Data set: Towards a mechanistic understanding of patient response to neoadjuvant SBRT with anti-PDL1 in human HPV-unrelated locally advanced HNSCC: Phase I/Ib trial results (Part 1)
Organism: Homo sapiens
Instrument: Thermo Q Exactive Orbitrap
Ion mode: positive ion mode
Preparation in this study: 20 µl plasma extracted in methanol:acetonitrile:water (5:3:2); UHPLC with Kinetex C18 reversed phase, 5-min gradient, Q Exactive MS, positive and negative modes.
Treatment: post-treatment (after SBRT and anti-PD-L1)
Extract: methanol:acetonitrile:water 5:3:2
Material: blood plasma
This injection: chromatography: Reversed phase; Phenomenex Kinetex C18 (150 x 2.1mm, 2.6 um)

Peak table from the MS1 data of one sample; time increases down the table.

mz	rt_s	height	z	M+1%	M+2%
203.081	49	6.0e4	-	-	-
166.050	49	5.9e4	-	-	-
187.133	49	5.9e4	-	-	-
210.112	49	5.5e4	-	-	-
141.102	49	5.1e4	-	-	-
116.043	49	4.9e4	-	-	-
156.093	49	4.8e4	-	-	-
84.056	49	2.3e5	-	-	-
158.081	49	1.7e5	-	-	-
718.886	49	9.6e4	-	-	-
727.976	49	9.3e4	-	-	-
196.097	49	9.2e4	-	-	-
97.040	49	8.2e4	-	-	-
347.977	49	7.2e4	-	-	-
182.092	49	7.1e4	-	-	-
152.082	49	6.9e4	-	-	-
155.081	49	6.3e4	-	-	-
745.002	49	5.6e4	-	-	-
87.056	49	5.2e4	-	-	-
173.081	49	5.0e4	-	-	-
121.065	49	4.8e4	-	-	-
239.148	49	4.6e4	-	-	-
201.148	49	4.4e4	-	-	-
439.978	49	2.5e5	-	-	-
415.964	49	2.3e5	-	-	-
629.998	49	2.3e5	-	-	-
647.025	49	2.2e5	-	-	-
459.954	49	1.7e5	-	-	-
125.023	49	1.6e5	-	-	-
839.052	49	1.6e5	-	-	-
651.981	49	1.1e5	-	-	-
122.071	49	9.8e4	-	-	-
492.899	49	8.7e4	-	-	-
174.112	49	8.6e4	-	-	-
181.122	49	6.6e4	-	-	-
201.076	49	6.5e4	-	-	-
213.148	49	6.0e4	-	-	-
153.127	49	5.6e4	-	-	-
263.148	49	4.9e4	-	-	-
206.081	49	4.7e4	-	-	-
